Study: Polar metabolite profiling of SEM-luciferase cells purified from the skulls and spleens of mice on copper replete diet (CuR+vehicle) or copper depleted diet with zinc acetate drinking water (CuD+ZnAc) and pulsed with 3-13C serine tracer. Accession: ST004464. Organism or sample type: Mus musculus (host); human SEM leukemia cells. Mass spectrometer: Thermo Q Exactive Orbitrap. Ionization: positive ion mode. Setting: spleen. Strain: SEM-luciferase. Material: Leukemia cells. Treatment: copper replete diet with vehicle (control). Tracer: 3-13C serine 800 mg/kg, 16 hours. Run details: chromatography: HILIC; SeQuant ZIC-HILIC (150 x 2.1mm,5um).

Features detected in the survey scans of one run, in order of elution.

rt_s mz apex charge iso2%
621 433.070 1.1e5 - -
621 350.289 8.9e4 - -
621 154.122 6.2e4 - -
622 378.084 1.9e5 - -
622 393.990 1.8e5 - -
622 274.967 1.2e5 - -
622 287.030 1.1e5 - -
622 162.997 9.2e4 - -
622 343.243 8.8e4 - -
622 787.572 8.6e4 - -
622 340.071 8.0e4 - -
622 283.069 7.9e4 - -
622 345.027 7.9e4 - -
622 200.091 7.3e4 - -
622 178.070 7.2e4 - -
622 796.510 7.1e4 - -
623 268.959 1.7e5 - -
623 305.039 1.7e5 - -
623 165.113 9.5e4 - -
623 212.126 9.1e4 - -
623 196.982 8.8e4 - -
623 232.077 8.3e4 - -
623 505.040 8.2e4 - -
623 468.972 8.2e4 - -
623 167.033 8.0e4 - -
624 355.011 1.2e5 - -
624 208.131 7.6e4 - -
624 250.086 7.3e4 - -
625 482.968 3.2e5 - -
625 246.979 1.4e5 - -
625 322.063 1.1e5 - -
625 844.406 8.4e4 - -
625 789.588 8.0e4 - -
625 419.091 7.9e4 - -
625 155.044 6.6e4 - -
626 403.096 9.6e4 - -
626 761.556 7.7e4 - -
626 504.949 6.9e4 - -
628 333.031 2.2e5 - -
628 403.063 1.8e5 - -
628 335.045 1.2e5 - -
628 226.053 1.1e5 - -
628 610.992 1.1e5 - -
629 589.010 4.9e5 1 -
629 363.075 3.0e5 - -
629 283.181 1.0e5 - -
629 381.083 8.7e4 - -
629 279.061 7.1e4 - -
630 567.028 1.4e5 - -
631 129.065 7.7e4 - -
631 166.049 6.2e4 - -
632 737.961 2.2e5 1 -
632 489.056 1.2e5 - -
632 142.141 8.9e4 - -
632 164.070 5.9e4 - -
633 531.936 3.2e5 - -
633 291.120 2.9e5 - -
633 551.919 1.9e5 1 -
633 524.996 1.3e5 - -
633 567.936 1.3e5 - -
633 343.243 1.0e5 - -
633 261.053 9.6e4 - -
633 439.356 9.5e4 - -
633 130.086 8.5e4 - -
633 208.095 8.4e4 - -
633 97.028 8.3e4 - -
633 162.091 7.8e4 - -
633 445.310 7.7e4 - -
633 124.075 7.5e4 - -
633 309.215 7.5e4 - -
633 95.060 7.1e4 - -
633 166.097 6.9e4 - -
633 100.075 6.8e4 - -
635 588.975 4.9e5 1 19
635 545.925 1.3e5 - -
635 546.965 1.2e5 - -
635 382.323 8.9e4 - -
635 120.090 8.9e4 - -
635 556.408 7.2e4 - -
635 158.044 6.9e4 - -
636 364.049 4.6e5 - -
636 164.127 1.6e5 - -
637 382.059 2.4e5 - -
637 627.915 1.7e5 - -
637 136.075 8.0e4 - -
637 532.941 6.7e4 - -
637 208.131 6.3e4 - -
638 172.115 6.2e4 - -
639 152.056 1.4e5 - -
639 648.988 1.3e5 - -
639 531.957 7.4e4 - -
639 128.106 7.2e4 - -
639 144.101 6.5e4 - -
640 247.088 1.3e5 - -
640 209.001 1.3e5 - -
640 299.150 1.0e5 - -
640 476.277 7.5e4 - -
640 519.227 6.2e4 - -
640 343.131 5.8e4 - -
642 395.978 1.1e5 - -
